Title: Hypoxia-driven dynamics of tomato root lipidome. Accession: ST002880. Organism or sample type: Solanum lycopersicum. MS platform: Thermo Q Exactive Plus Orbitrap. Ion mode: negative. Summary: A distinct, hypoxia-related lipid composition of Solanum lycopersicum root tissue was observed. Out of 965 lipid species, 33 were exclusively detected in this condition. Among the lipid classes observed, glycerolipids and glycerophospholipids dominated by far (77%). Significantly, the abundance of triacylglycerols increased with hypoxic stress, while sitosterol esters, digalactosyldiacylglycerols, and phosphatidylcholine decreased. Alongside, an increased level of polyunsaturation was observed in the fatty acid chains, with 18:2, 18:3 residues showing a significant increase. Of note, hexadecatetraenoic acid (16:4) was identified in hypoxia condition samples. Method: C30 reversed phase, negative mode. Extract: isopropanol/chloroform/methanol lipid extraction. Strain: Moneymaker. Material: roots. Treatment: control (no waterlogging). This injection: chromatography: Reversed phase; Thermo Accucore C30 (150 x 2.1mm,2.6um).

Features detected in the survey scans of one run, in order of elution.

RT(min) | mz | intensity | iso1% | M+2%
0.06 | 176.9123 | 1.4e5 | - | -
0.11 | 144.8656 | 8.8e4 | - | -
0.13 | 100.9245 | 4.9e5 | - | -
0.13 | 247.8794 | 1.3e5 | - | -
0.13 | 144.9173 | 1.1e5 | 15 | -
0.13 | 113.0228 | 7.6e4 | - | -
0.13 | 116.9314 | 6.2e4 | - | -
0.13 | 197.8072 | 1.4e5 | - | -
0.13 | 134.9205 | 1.1e5 | - | -
0.13 | 150.8884 | 9.7e4 | - | -
0.13 | 191.9243 | 6.5e4 | - | -
0.13 | 163.9208 | 6.4e4 | - | -
0.16 | 117.9177 | 3.8e5 | - | -
0.16 | 293.8697 | 1.9e5 | 21 | -
0.16 | 417.8757 | 1.4e5 | - | -
0.16 | 134.9205 | 1.3e5 | - | -
0.16 | 259.9006 | 1.2e5 | - | -
0.16 | 144.9801 | 7.0e4 | - | -
0.17 | 115.9607 | 6.7e4 | - | -
0.20 | 134.8936 | 4.9e5 | - | -
0.23 | 100.9245 | 4.7e5 | - | -
0.23 | 115.9153 | 8.4e4 | - | -
0.23 | 113.0230 | 6.8e4 | - | -
0.24 | 115.9158 | 6.6e4 | - | -
0.32 | 144.9167 | 8.1e4 | - | -
0.33 | 100.9245 | 3.8e5 | - | -
0.35 | 144.8669 | 6.5e4 | - | -
0.35 | 115.8797 | 6.4e4 | - | -
0.35 | 131.9143 | 3.6e5 | - | -
0.35 | 134.9205 | 8.6e4 | - | -
0.35 | 158.9772 | 6.5e4 | - | -
0.36 | 100.9245 | 3.7e5 | - | -
0.36 | 101.9323 | 2.8e5 | - | -
0.36 | 113.0230 | 7.1e4 | - | -
0.37 | 115.9599 | 6.8e4 | - | -
0.38 | 136.8904 | 1.8e5 | - | -
0.48 | 117.9177 | 3.1e5 | - | -
0.48 | 146.9222 | 1.5e5 | - | -
0.48 | 144.9169 | 8.1e4 | - | -
0.48 | 115.9151 | 7.0e4 | - | -
0.48 | 144.9789 | 6.8e4 | - | -
0.48 | 115.9597 | 6.7e4 | - | -
0.49 | 131.9143 | 3.3e5 | - | -
0.49 | 114.9327 | 2.6e5 | - | -
0.51 | 113.0230 | 6.3e4 | - | -
0.51 | 131.9143 | 3.4e5 | - | -
0.51 | 114.9327 | 2.5e5 | - | -
0.51 | 130.9277 | 1.6e5 | - | -
0.51 | 116.9237 | 5.6e4 | - | -
0.52 | 115.8790 | 7.0e4 | - | -
0.52 | 160.9344 | 6.7e4 | - | -
0.53 | 144.8659 | 7.1e4 | - | -
0.53 | 187.0968 | 3.6e5 | 10 | -
0.53 | 116.0340 | 5.8e4 | - | -
0.54 | 100.9245 | 3.3e5 | - | -
0.54 | 197.8072 | 1.1e5 | - | -
0.54 | 144.9165 | 9.2e4 | - | -
0.54 | 195.8101 | 8.7e4 | - | -
0.54 | 207.8361 | 7.8e4 | - | -
0.54 | 115.9152 | 7.8e4 | - | -
0.54 | 146.9374 | 6.6e4 | - | -
0.54 | 112.9801 | 5.7e4 | - | -
0.60 | 100.9245 | 3.3e5 | - | -
0.60 | 115.9595 | 6.4e4 | 13 | -
0.61 | 144.9792 | 6.5e4 | - | -
0.64 | 115.9149 | 6.6e4 | - | -
0.65 | 144.9773 | 5.8e4 | 14 | -
0.66 | 131.9143 | 3.0e5 | - | -
0.66 | 146.9374 | 6.6e4 | - | -
0.67 | 100.9245 | 3.2e5 | - | -
0.67 | 101.9400 | 2.3e5 | - | -
0.68 | 342.8549 | 1.3e5 | - | -
0.69 | 113.0230 | 6.8e4 | - | -
0.70 | 134.9205 | 7.7e4 | - | -
0.70 | 144.8661 | 6.3e4 | - | -
0.71 | 115.8793 | 6.1e4 | - | -
0.72 | 148.9378 | 6.1e4 | - | -
0.73 | 131.9144 | 3.0e5 | - | -
0.74 | 134.8936 | 4.0e5 | - | -
0.74 | 113.0228 | 6.0e4 | - | -
0.79 | 225.8969 | 1.1e5 | - | -
0.79 | 146.9375 | 1.1e5 | - | -
0.81 | 148.9379 | 5.8e4 | - | -
0.82 | 100.9245 | 3.7e5 | - | -
0.82 | 114.9327 | 2.7e5 | - | -
0.83 | 131.9144 | 4.9e5 | - | -
0.83 | 163.8393 | 3.1e5 | - | -
0.83 | 130.9277 | 2.4e5 | - | -
0.83 | 260.9163 | 1.3e5 | - | -
0.83 | 117.9238 | 1.1e5 | - | -
0.86 | 268.0311 | 3.7e5 | - | -
0.86 | 337.0780 | 3.5e5 | - | -
0.86 | 623.2397 | 3.2e5 | 34 | -
0.86 | 112.9800 | 2.8e5 | - | -
0.86 | 421.0911 | 2.7e5 | - | -
0.86 | 332.9922 | 1.7e5 | - | -
0.86 | 228.9934 | 1.6e5 | - | -
0.86 | 261.9142 | 1.4e5 | - | -
0.86 | 173.8682 | 1.3e5 | - | -
0.86 | 183.8970 | 1.2e5 | - | -
0.86 | 160.9783 | 1.1e5 | - | -
0.86 | 639.2348 | 1.1e5 | - | -
0.86 | 113.0241 | 1.0e5 | - | -
0.86 | 417.0619 | 1.0e5 | - | -
0.86 | 112.9788 | 1.0e5 | - | -
0.86 | 134.8637 | 8.8e4 | - | -
0.86 | 251.8852 | 6.2e4 | - | -
0.89 | 355.1025 | 4.9e5 | - | -
0.89 | 228.9026 | 4.8e5 | - | -
0.89 | 142.9974 | 4.7e5 | - | -
0.89 | 391.0805 | 4.5e5 | - | -
0.89 | 150.8858 | 4.4e5 | - | -
0.89 | 306.9192 | 4.1e5 | - | -
0.89 | 120.9263 | 4.1e5 | - | -
0.89 | 348.0539 | 4.1e5 | - | -
0.89 | 282.1136 | 3.8e5 | 27 | -
0.89 | 483.1083 | 3.4e5 | - | -
0.89 | 316.9479 | 3.4e5 | - | -
0.89 | 157.0496 | 3.4e5 | - | -
0.89 | 659.2173 | 3.3e5 | - | -
0.89 | 322.8931 | 3.2e5 | - | -
0.89 | 374.1246 | 3.1e5 | - | -
0.89 | 131.0337 | 3.1e5 | - | -
0.89 | 332.9220 | 3.1e5 | - | -
0.89 | 111.0074 | 3.0e5 | - | -
0.89 | 119.9456 | 2.9e5 | - | -
0.89 | 385.1142 | 2.8e5 | - | -
0.89 | 129.9745 | 2.8e5 | - | -
0.89 | 160.9146 | 2.8e5 | - | -
0.89 | 296.0624 | 2.7e5 | - | -
0.89 | 250.0568 | 2.5e5 | - | -
0.89 | 186.9174 | 2.5e5 | - | -
0.89 | 361.0697 | 2.4e5 | - | -
0.89 | 312.8645 | 2.3e5 | - | -
0.89 | 309.1194 | 2.3e5 | - | -
0.89 | 162.9115 | 2.2e5 | - | -
0.89 | 242.0246 | 2.1e5 | - | -
0.89 | 469.1937 | 1.9e5 | - | -
0.89 | 349.1044 | 1.7e5 | - | -
0.89 | 555.1643 | 1.6e5 | - | -
0.89 | 270.8796 | 1.6e5 | - | -
0.89 | 366.0927 | 1.5e5 | - | -
0.89 | 459.1641 | 1.5e5 | - | -
0.89 | 439.1168 | 1.5e5 | - | -
0.89 | 314.8614 | 1.5e5 | - | -
0.89 | 255.0277 | 1.4e5 | - | -
0.89 | 669.2458 | 1.4e5 | 59 | -
0.89 | 127.0364 | 1.4e5 | - | -
0.89 | 510.1534 | 1.3e5 | - | -
0.89 | 333.1934 | 1.3e5 | - | -
0.89 | 474.1766 | 1.3e5 | - | -
0.89 | 421.1627 | 1.2e5 | - | -
0.89 | 213.9633 | 1.1e5 | - | -
0.89 | 165.0183 | 1.1e5 | - | -
0.89 | 152.9949 | 1.1e5 | - | -
0.89 | 237.0249 | 1.0e5 | - | -
0.89 | 381.1321 | 9.9e4 | - | -
0.89 | 188.9146 | 9.9e4 | - | -
0.89 | 297.1111 | 9.6e4 | - | -
0.89 | 279.0883 | 9.3e4 | - | -
0.89 | 137.0343 | 8.9e4 | - | -
0.89 | 341.1272 | 8.6e4 | - | -
0.89 | 295.0248 | 8.4e4 | - | -
0.89 | 115.0022 | 8.2e4 | - | -
0.89 | 641.2507 | 7.8e4 | - | -
0.89 | 187.0604 | 7.8e4 | - | -
0.89 | 423.1607 | 7.7e4 | - | -
0.89 | 447.1506 | 6.5e4 | - | -
0.89 | 236.0046 | 6.4e4 | - | -
0.91 | 226.9961 | 3.2e5 | - | -
0.91 | 449.1453 | 2.1e5 | - | -
0.91 | 132.8666 | 1.5e5 | - | -
0.91 | 463.1454 | 5.9e4 | - | -
0.94 | 113.0228 | 2.5e5 | - | -
0.94 | 186.1128 | 2.3e5 | - | -
0.94 | 431.1926 | 1.6e5 | - | -
0.94 | 565.1927 | 1.4e5 | - | -
0.94 | 348.8959 | 1.1e5 | - | -
0.94 | 559.1281 | 8.8e4 | - | -
0.94 | 375.1663 | 8.0e4 | - | -
0.97 | 196.0245 | 3.7e5 | - | -
0.97 | 172.0242 | 2.2e5 | - | -
0.97 | 410.0754 | 2.1e5 | - | -
0.97 | 327.1216 | 1.9e5 | - | -
0.97 | 365.1373 | 1.9e5 | - | -
0.97 | 145.0131 | 1.5e5 | - | -
0.97 | 117.0179 | 1.5e5 | - | -
0.97 | 103.0386 | 1.4e5 | - | -
0.97 | 255.0908 | 1.3e5 | - | -
0.97 | 298.1084 | 1.3e5 | - | -
0.97 | 112.9461 | 1.2e5 | - | -
0.97 | 342.1345 | 1.2e5 | - | -
0.97 | 212.9204 | 1.2e5 | - | -
0.97 | 218.0302 | 1.1e5 | - | -
0.97 | 357.1072 | 1.1e5 | - | -
0.97 | 211.0606 | 9.3e4 | - | -
0.97 | 222.0767 | 8.5e4 | - | -
0.97 | 403.1400 | 8.1e4 | - | -
0.97 | 257.0433 | 7.2e4 | - | -
0.97 | 415.1974 | 6.6e4 | - | -
